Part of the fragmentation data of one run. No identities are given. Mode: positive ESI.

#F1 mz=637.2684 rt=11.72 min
tall, > 40 %: m/z 581.209 / 525.150 / 393.063
medium, 10–40 %: m/z 337.005 / 582.213 / 637.268 / 394.066 / 526.153 / 469.089
short, ≤ 10 %: m/z 583.216 / 239.031 / 147.109

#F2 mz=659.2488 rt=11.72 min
tall, > 40 %: m/z 659.247
short, ≤ 10 %: m/z 149.040 / 391.246 / 168.089 / 97.096 / 583.209 / 294.303 / 472.399 / 169.985 / 262.993 / 198.997 / 493.054 / 639.281 / 443.223

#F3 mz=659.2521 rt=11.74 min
tall, > 40 %: m/z 659.252
short, ≤ 10 %: m/z 244.013 / 431.189 / 478.112 / 115.946 / 468.779 / 491.302 / 575.217 / 110.064 / 135.021 / 645.187 / 205.104 / 458.478 / 136.068

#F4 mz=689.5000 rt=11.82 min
tall, > 40 %: m/z 689.501
short, ≤ 10 %: m/z 415.974 / 207.161 / 365.686 / 518.966 / 345.281 / 635.295 / 605.238 / 645.406 / 195.000 / 472.004 / 621.855 / 375.812 / 544.926

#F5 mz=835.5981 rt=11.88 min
tall, > 40 %: m/z 835.603
short, ≤ 10 %: m/z 184.073 / 131.083 / 496.512 / 574.482 / 268.016 / 573.259 / 697.389 / 532.757 / 564.148 / 442.264 / 129.099 / 261.085 / 600.254

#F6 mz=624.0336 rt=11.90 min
tall, > 40 %: m/z 622.029
medium, 10–40 %: m/z 540.005
short, ≤ 10 %: m/z 477.989 / 455.986 / 475.993

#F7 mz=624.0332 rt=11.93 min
tall, > 40 %: m/z 622.028
medium, 10–40 %: m/z 540.005
short, ≤ 10 %: m/z 477.989 / 558.016 / 393.970

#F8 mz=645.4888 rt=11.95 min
tall, > 40 %: m/z 645.491
short, ≤ 10 %: m/z 484.250 / 113.974 / 342.197 / 536.006 / 301.142 / 158.958 / 266.183 / 300.022 / 643.443 / 308.153 / 375.166 / 464.877 / 548.034

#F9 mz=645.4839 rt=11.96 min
tall, > 40 %: m/z 645.484
medium, 10–40 %: m/z 355.215 / 310.164
short, ≤ 10 %: m/z 242.863 / 367.084 / 221.152 / 604.036 / 210.875 / 642.133 / 184.884 / 320.805 / 617.397 / 200.994 / 173.018

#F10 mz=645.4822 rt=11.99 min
tall, > 40 %: m/z 645.484
short, ≤ 10 %: m/z 251.172 / 365.751 / 160.990 / 366.142 / 509.695 / 193.078 / 356.144 / 190.905 / 357.202 / 560.602 / 345.189 / 328.218 / 337.226

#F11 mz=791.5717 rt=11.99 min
tall, > 40 %: m/z 791.572 / 184.071
medium, 10–40 %: m/z 605.540 / 185.073 / 606.549
short, ≤ 10 %: m/z 772.537 / 780.880 / 102.109 / 788.608 / 498.893 / 151.143 / 261.120 / 607.546 / 300.204

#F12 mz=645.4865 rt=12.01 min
tall, > 40 %: m/z 645.489
short, ≤ 10 %: m/z 155.987 / 480.232 / 376.865 / 179.104 / 173.137 / 163.902 / 270.150 / 308.169 / 350.735 / 413.683 / 477.009 / 642.745 / 170.986

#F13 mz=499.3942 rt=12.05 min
tall, > 40 %: m/z 499.395
medium, 10–40 %: m/z 301.121
short, ≤ 10 %: m/z 115.960 / 211.098 / 284.771 / 488.375 / 130.060 / 197.020 / 497.272 / 124.100 / 152.055 / 124.998 / 131.098 / 303.156

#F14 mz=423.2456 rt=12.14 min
tall, > 40 %: m/z 158.993 / 173.007 / 174.989 / 170.993 / 189.004 / 167.032 / 184.986
medium, 10–40 %: m/z 185.008 / 187.024 / 160.987 / 181.049 / 341.194 / 176.984 / 199.022

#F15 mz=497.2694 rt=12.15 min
tall, > 40 %: m/z 497.273 / 441.217
medium, 10–40 %: m/z 442.213 / 371.030 / 184.068 / 322.989 / 191.102 / 137.136 / 256.936 / 169.032 / 182.088 / 312.150 / 409.722 / 363.976

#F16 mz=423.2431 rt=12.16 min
tall, > 40 %: m/z 158.992 / 174.989 / 189.003 / 185.006 / 173.007 / 170.992 / 359.207 / 160.989 / 184.980 / 181.047 / 341.193 / 190.996 / 183.048
medium, 10–40 %: m/z 116.981

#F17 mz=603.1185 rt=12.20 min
tall, > 40 %: m/z 603.119 / 601.461
medium, 10–40 %: m/z 601.192
short, ≤ 10 %: m/z 601.118 / 565.316 / 420.995 / 148.064 / 301.214 / 378.895 / 527.120 / 455.127 / 263.057 / 347.976 / 331.896

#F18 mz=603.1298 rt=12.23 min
tall, > 40 %: m/z 603.130
medium, 10–40 %: m/z 601.470
short, ≤ 10 %: m/z 421.008 / 402.994 / 601.206 / 593.765 / 422.004 / 423.007 / 492.072 / 504.673 / 552.491 / 601.581 / 493.063 / 318.829

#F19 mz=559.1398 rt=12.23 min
tall, > 40 %: m/z 559.140
medium, 10–40 %: m/z 223.069 / 557.443 / 358.079 / 357.072
short, ≤ 10 %: m/z 225.067 / 287.009 / 359.073 / 226.064 / 373.102 / 299.085 / 400.996 / 219.893 / 106.079

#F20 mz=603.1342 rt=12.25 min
tall, > 40 %: m/z 603.137
short, ≤ 10 %: m/z 601.479 / 601.205 / 421.998 / 270.003 / 242.199 / 562.639 / 203.117 / 421.008 / 241.041 / 157.105 / 361.044 / 500.182 / 441.172

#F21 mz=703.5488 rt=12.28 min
tall, > 40 %: m/z 703.549
medium, 10–40 %: m/z 338.197 / 184.076
short, ≤ 10 %: m/z 345.243 / 353.174 / 339.201 / 282.132 / 95.089 / 234.023 / 184.031 / 339.300 / 351.197 / 561.481 / 198.039

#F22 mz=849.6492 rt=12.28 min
tall, > 40 %: m/z 849.648
medium, 10–40 %: m/z 519.279 / 661.631
short, ≤ 10 %: m/z 146.987 / 101.075 / 293.200 / 555.786 / 221.082 / 341.244 / 390.087 / 201.091 / 590.498 / 801.519 / 290.175

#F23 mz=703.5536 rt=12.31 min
tall, > 40 %: m/z 703.552
medium, 10–40 %: m/z 184.079
short, ≤ 10 %: m/z 339.212 / 184.025 / 296.160 / 359.225 / 226.077 / 145.967 / 162.912 / 188.017 / 274.925 / 253.082 / 578.238 / 207.977

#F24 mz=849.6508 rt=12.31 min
tall, > 40 %: m/z 849.648
medium, 10–40 %: m/z 661.639 / 477.969 / 663.635 / 181.116 / 130.057 / 779.404 / 121.088 / 288.081 / 451.333 / 801.991
short, ≤ 10 %: m/z 162.915 / 715.439 / 136.085

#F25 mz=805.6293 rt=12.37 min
tall, > 40 %: m/z 805.632 / 184.079
short, ≤ 10 %: m/z 261.239 / 343.297 / 179.029 / 250.169 / 312.779 / 379.785 / 520.967 / 757.535 / 157.981 / 625.534 / 498.297 / 101.063

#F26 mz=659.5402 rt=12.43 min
tall, > 40 %: m/z 659.541
medium, 10–40 %: m/z 284.824 / 460.971 / 519.617
short, ≤ 10 %: m/z 146.100 / 269.095 / 334.868 / 529.021 / 594.001 / 323.264 / 198.044 / 186.084 / 357.293 / 191.002

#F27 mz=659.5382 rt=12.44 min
tall, > 40 %: m/z 659.539
medium, 10–40 %: m/z 638.756 / 137.145 / 133.097
short, ≤ 10 %: m/z 184.901 / 461.501 / 549.054 / 443.982 / 330.900 / 395.021 / 280.273 / 370.794 / 447.314 / 657.489

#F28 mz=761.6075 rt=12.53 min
tall, > 40 %: m/z 184.079
medium, 10–40 %: m/z 761.596
short, ≤ 10 %: m/z 185.081 / 313.280 / 577.569

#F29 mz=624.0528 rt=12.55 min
tall, > 40 %: m/z 622.049
medium, 10–40 %: m/z 540.022
short, ≤ 10 %: m/z 478.005

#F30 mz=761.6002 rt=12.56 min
tall, > 40 %: m/z 184.079 / 761.597
medium, 10–40 %: m/z 185.080
short, ≤ 10 %: m/z 125.004 / 121.130 / 243.881 / 121.163 / 497.105

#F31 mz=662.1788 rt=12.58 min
tall, > 40 %: m/z 662.179
medium, 10–40 %: m/z 660.522 / 321.100 / 659.523 / 363.191 / 529.115 / 252.042 / 519.273 / 422.021 / 184.982 / 425.721 / 472.411 / 506.940 / 309.150

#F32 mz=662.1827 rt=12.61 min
tall, > 40 %: m/z 662.182
medium, 10–40 %: m/z 660.526 / 659.529
short, ≤ 10 %: m/z 462.964 / 403.984 / 334.180 / 370.870 / 659.627 / 622.042 / 284.143 / 294.165 / 419.193 / 600.838 / 162.914

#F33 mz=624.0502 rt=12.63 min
tall, > 40 %: m/z 622.047
medium, 10–40 %: m/z 540.021
short, ≤ 10 %: m/z 478.002 / 476.007

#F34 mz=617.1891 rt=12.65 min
tall, > 40 %: m/z 617.188 / 615.493 / 339.260
medium, 10–40 %: m/z 540.021 / 283.053 / 478.009 / 281.059 / 558.034 / 333.958
short, ≤ 10 %: m/z 282.054 / 456.007 / 476.004 / 302.069 / 301.068

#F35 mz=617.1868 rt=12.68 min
tall, > 40 %: m/z 617.189 / 615.493
medium, 10–40 %: m/z 339.258 / 540.024 / 558.025
short, ≤ 10 %: m/z 395.970 / 283.053 / 353.965 / 413.995 / 225.043 / 335.358 / 299.070 / 355.085 / 477.996

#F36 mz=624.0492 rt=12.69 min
tall, > 40 %: m/z 622.046
medium, 10–40 %: m/z 540.019
short, ≤ 10 %: m/z 478.001 / 393.979 / 558.030

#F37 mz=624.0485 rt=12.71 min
tall, > 40 %: m/z 622.044
medium, 10–40 %: m/z 540.018
short, ≤ 10 %: m/z 478.000 / 558.028

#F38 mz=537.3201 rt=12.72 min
tall, > 40 %: m/z 537.324
medium, 10–40 %: m/z 184.080 / 449.229 / 535.330 / 379.086 / 535.375 / 497.289 / 239.925 / 496.423 / 240.920 / 251.052 / 288.953 / 400.102 / 477.214

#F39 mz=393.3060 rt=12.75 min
tall, > 40 %: m/z 149.027 / 150.030
medium, 10–40 %: m/z 184.988 / 173.014 / 170.997 / 174.993 / 116.987 / 167.038 / 313.178 / 199.006 / 393.305 / 158.995 / 311.159
short, ≤ 10 %: m/z 209.088

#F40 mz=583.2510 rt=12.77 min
tall, > 40 %: m/z 583.248
medium, 10–40 %: m/z 184.077
short, ≤ 10 %: m/z 422.820 / 332.022 / 520.290 / 402.757 / 454.251 / 396.487 / 414.968 / 147.048 / 191.180 / 200.158 / 242.842 / 494.011

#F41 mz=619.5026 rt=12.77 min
tall, > 40 %: m/z 540.016 / 477.999
medium, 10–40 %: m/z 558.027 / 476.005 / 393.977 / 455.998 / 415.980 / 413.983 / 289.949 / 331.960 / 269.943 / 351.966
short, ≤ 10 %: m/z 619.501 / 339.255

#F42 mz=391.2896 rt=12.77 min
tall, > 40 %: m/z 149.026
medium, 10–40 %: m/z 150.030 / 184.074 / 258.197
short, ≤ 10 %: m/z 111.984 / 121.028 / 278.198 / 389.332 / 139.054 / 291.981 / 389.241 / 260.149 / 286.895 / 389.202

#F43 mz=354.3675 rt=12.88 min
tall, > 40 %: m/z 354.368 / 284.290
medium, 10–40 %: m/z 115.962 / 184.071 / 230.138 / 285.294 / 352.209 / 264.269 / 214.206 / 296.144 / 186.175 / 98.972 / 58.969 / 292.832

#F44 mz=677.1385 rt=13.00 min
tall, > 40 %: m/z 677.139
short, ≤ 10 %: m/z 282.280 / 675.555 / 184.073 / 409.037 / 478.988 / 675.230 / 675.519 / 476.004 / 337.964 / 528.267 / 618.707 / 632.554 / 659.368

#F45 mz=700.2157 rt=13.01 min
tall, > 40 %: m/z 184.075
medium, 10–40 %: m/z 125.000 / 415.036 / 185.072 / 264.268 / 563.084 / 475.998 / 413.289 / 612.198 / 181.108 / 698.489 / 168.049 / 184.114 / 299.063

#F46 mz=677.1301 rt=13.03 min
tall, > 40 %: m/z 677.129
medium, 10–40 %: m/z 675.209
short, ≤ 10 %: m/z 227.044 / 283.282 / 169.085 / 193.896 / 371.850 / 136.070 / 239.088 / 161.078 / 568.693 / 149.039 / 158.960 / 175.039

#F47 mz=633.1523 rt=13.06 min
tall, > 40 %: m/z 633.151
medium, 10–40 %: m/z 357.072 / 224.063 / 299.060 / 225.046 / 358.070 / 360.054 / 631.415 / 373.101 / 158.994 / 288.887 / 98.978 / 356.136 / 347.259

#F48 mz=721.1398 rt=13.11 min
tall, > 40 %: m/z 721.139
medium, 10–40 %: m/z 184.076
short, ≤ 10 %: m/z 282.282 / 341.314 / 551.042 / 284.819 / 554.362 / 596.585 / 403.994 / 436.343 / 421.756 / 449.218 / 302.826 / 661.739

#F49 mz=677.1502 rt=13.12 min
tall, > 40 %: m/z 677.150
medium, 10–40 %: m/z 675.228
short, ≤ 10 %: m/z 538.541 / 93.072 / 417.059 / 477.009 / 142.941 / 148.072 / 171.028 / 343.027 / 310.150 / 337.078 / 324.996 / 373.754

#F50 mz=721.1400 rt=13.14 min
tall, > 40 %: m/z 721.137
medium, 10–40 %: m/z 184.075
short, ≤ 10 %: m/z 282.285 / 283.292 / 310.306 / 614.667 / 95.087 / 341.311 / 305.011 / 221.085 / 588.830 / 286.815 / 168.033 / 407.040

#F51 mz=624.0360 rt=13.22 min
tall, > 40 %: m/z 622.032
medium, 10–40 %: m/z 540.008
short, ≤ 10 %: m/z 477.990 / 558.019 / 393.972

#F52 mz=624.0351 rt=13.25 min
tall, > 40 %: m/z 622.031
medium, 10–40 %: m/z 540.007
short, ≤ 10 %: m/z 558.015 / 477.991 / 393.971

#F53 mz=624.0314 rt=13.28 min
tall, > 40 %: m/z 622.029
medium, 10–40 %: m/z 540.005
short, ≤ 10 %: m/z 477.989 / 558.017

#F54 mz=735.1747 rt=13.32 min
tall, > 40 %: m/z 735.177 / 184.072
short, ≤ 10 %: m/z 289.208 / 240.919 / 342.997 / 416.947 / 143.125 / 149.066 / 189.021 / 354.104 / 183.799 / 292.887 / 532.938 / 607.147

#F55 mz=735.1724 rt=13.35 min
tall, > 40 %: m/z 735.175
medium, 10–40 %: m/z 184.072
short, ≤ 10 %: m/z 164.100 / 619.407 / 205.086 / 225.082 / 395.109 / 188.903 / 343.007 / 325.944 / 360.264 / 149.042 / 185.067 / 720.186

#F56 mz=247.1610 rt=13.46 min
tall, > 40 %: m/z 124.085
medium, 10–40 %: m/z 148.084 / 165.115 / 186.106 / 133.106
short, ≤ 10 %: m/z 135.090 / 148.108 / 172.079 / 198.965 / 221.126 / 107.056 / 149.075 / 188.113 / 197.130

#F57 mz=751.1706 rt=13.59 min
tall, > 40 %: m/z 751.171
short, ≤ 10 %: m/z 415.044 / 749.245 / 151.018 / 190.913 / 420.991 / 195.152 / 611.027 / 430.054 / 158.971 / 309.314 / 125.004 / 168.040 / 358.822

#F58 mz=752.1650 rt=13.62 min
tall, > 40 %: m/z 752.168
medium, 10–40 %: m/z 420.991 / 284.816 / 750.214 / 381.158 / 423.220 / 299.072 / 162.911 / 199.140 / 215.027 / 433.208 / 402.981 / 184.893 / 288.176

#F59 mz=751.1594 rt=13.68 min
tall, > 40 %: m/z 751.159
medium, 10–40 %: m/z 240.099 / 490.065 / 749.247 / 184.900 / 749.190 / 284.817 / 491.075 / 361.035 / 421.840 / 191.084 / 359.081 / 748.034
short, ≤ 10 %: m/z 343.214

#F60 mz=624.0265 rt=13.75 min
tall, > 40 %: m/z 622.022
medium, 10–40 %: m/z 539.999
short, ≤ 10 %: m/z 477.984 / 558.009 / 393.965

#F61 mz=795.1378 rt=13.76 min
tall, > 40 %: m/z 795.135
medium, 10–40 %: m/z 190.894 / 167.033
short, ≤ 10 %: m/z 207.997 / 217.058 / 108.085 / 191.901 / 625.034 / 764.905 / 216.920 / 336.802 / 700.894 / 284.807 / 147.056

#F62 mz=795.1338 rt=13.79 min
tall, > 40 %: m/z 795.135
short, ≤ 10 %: m/z 460.329 / 737.698 / 162.909 / 455.082 / 416.342 / 315.188 / 134.027 / 332.811 / 149.046 / 159.061 / 320.856 / 374.914 / 190.901

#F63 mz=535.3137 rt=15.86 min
tall, > 40 %: m/z 535.314
medium, 10–40 %: m/z 255.050 / 296.978 / 533.323 / 302.210 / 283.876 / 147.118 / 161.010 / 401.134 / 158.965 / 209.036 / 183.063 / 437.074 / 491.311

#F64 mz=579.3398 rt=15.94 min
tall, > 40 %: m/z 579.344
medium, 10–40 %: m/z 327.219 / 374.232 / 479.807 / 161.124 / 243.120 / 154.065 / 339.379 / 445.283 / 534.985 / 298.921 / 146.911 / 205.045 / 273.094

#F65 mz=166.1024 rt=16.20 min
tall, > 40 %: m/z 124.090
medium, 10–40 %: m/z 107.065 / 125.093 / 123.090
short, ≤ 10 %: m/z 166.104 / 148.088 / 109.053 / 138.074 / 150.115 / 101.959 / 125.115 / 133.057 / 164.122 / 69.035

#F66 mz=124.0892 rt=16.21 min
tall, > 40 %: m/z 124.089
medium, 10–40 %: m/z 109.078 / 122.098
short, ≤ 10 %: m/z 107.063 / 121.091 / 122.121 / 104.052 / 105.956 / 106.057 / 71.021 / 106.071 / 94.062 / 108.066 / 92.058

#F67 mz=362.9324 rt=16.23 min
tall, > 40 %: m/z 158.965 / 226.954
medium, 10–40 %: m/z 90.975 / 184.892 / 237.116 / 175.161 / 306.187 / 229.006 / 361.211 / 263.113 / 156.018
short, ≤ 10 %: m/z 181.810 / 158.045 / 214.123

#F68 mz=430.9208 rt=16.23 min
tall, > 40 %: m/z 158.966 / 226.954
medium, 10–40 %: m/z 184.892
short, ≤ 10 %: m/z 268.062 / 182.897 / 90.979 / 123.121 / 328.229 / 270.059 / 294.944 / 156.995 / 90.997

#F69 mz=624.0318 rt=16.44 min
tall, > 40 %: m/z 622.029
medium, 10–40 %: m/z 540.005
short, ≤ 10 %: m/z 477.989 / 558.016

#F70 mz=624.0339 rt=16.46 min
tall, > 40 %: m/z 622.029
medium, 10–40 %: m/z 540.005
short, ≤ 10 %: m/z 477.987 / 558.015

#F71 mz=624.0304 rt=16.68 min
tall, > 40 %: m/z 622.029
medium, 10–40 %: m/z 540.004
short, ≤ 10 %: m/z 477.988

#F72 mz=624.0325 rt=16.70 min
tall, > 40 %: m/z 622.029
medium, 10–40 %: m/z 540.004
short, ≤ 10 %: m/z 477.987

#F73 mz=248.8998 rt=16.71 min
tall, > 40 %: m/z 115.959
medium, 10–40 %: m/z 133.968 / 113.963 / 172.861 / 165.111 / 124.085 / 164.912 / 127.863 / 205.941 / 190.907 / 165.909 / 142.969 / 152.953 / 163.031

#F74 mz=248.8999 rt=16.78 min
tall, > 40 %: m/z 115.959
medium, 10–40 %: m/z 133.968 / 203.935 / 206.828 / 208.880 / 174.901 / 146.903 / 168.926 / 113.963 / 188.924 / 209.870 / 191.875 / 218.839 / 114.965

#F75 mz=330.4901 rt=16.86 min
tall, > 40 %: m/z 190.872 / 172.861 / 226.890
medium, 10–40 %: m/z 200.866 / 246.860 / 202.870 / 264.873 / 208.882 / 128.870 / 218.870 / 201.861 / 156.886 / 227.896 / 228.871

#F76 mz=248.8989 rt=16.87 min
tall, > 40 %: m/z 115.958 / 133.970
medium, 10–40 %: m/z 113.963 / 124.085 / 185.920 / 137.963 / 135.867 / 149.094 / 174.897 / 179.032 / 211.968
short, ≤ 10 %: m/z 161.090 / 128.940 / 190.874

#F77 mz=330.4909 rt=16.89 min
tall, > 40 %: m/z 208.882 / 190.870 / 246.858 / 226.892 / 172.860 / 218.866 / 200.866
medium, 10–40 %: m/z 254.883 / 202.871 / 282.882 / 189.877 / 262.801 / 264.869 / 236.878

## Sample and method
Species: Homo sapiens
Acquired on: maXis
Method: aqueous extract, maXis
Material: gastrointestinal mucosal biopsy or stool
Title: Human dataset
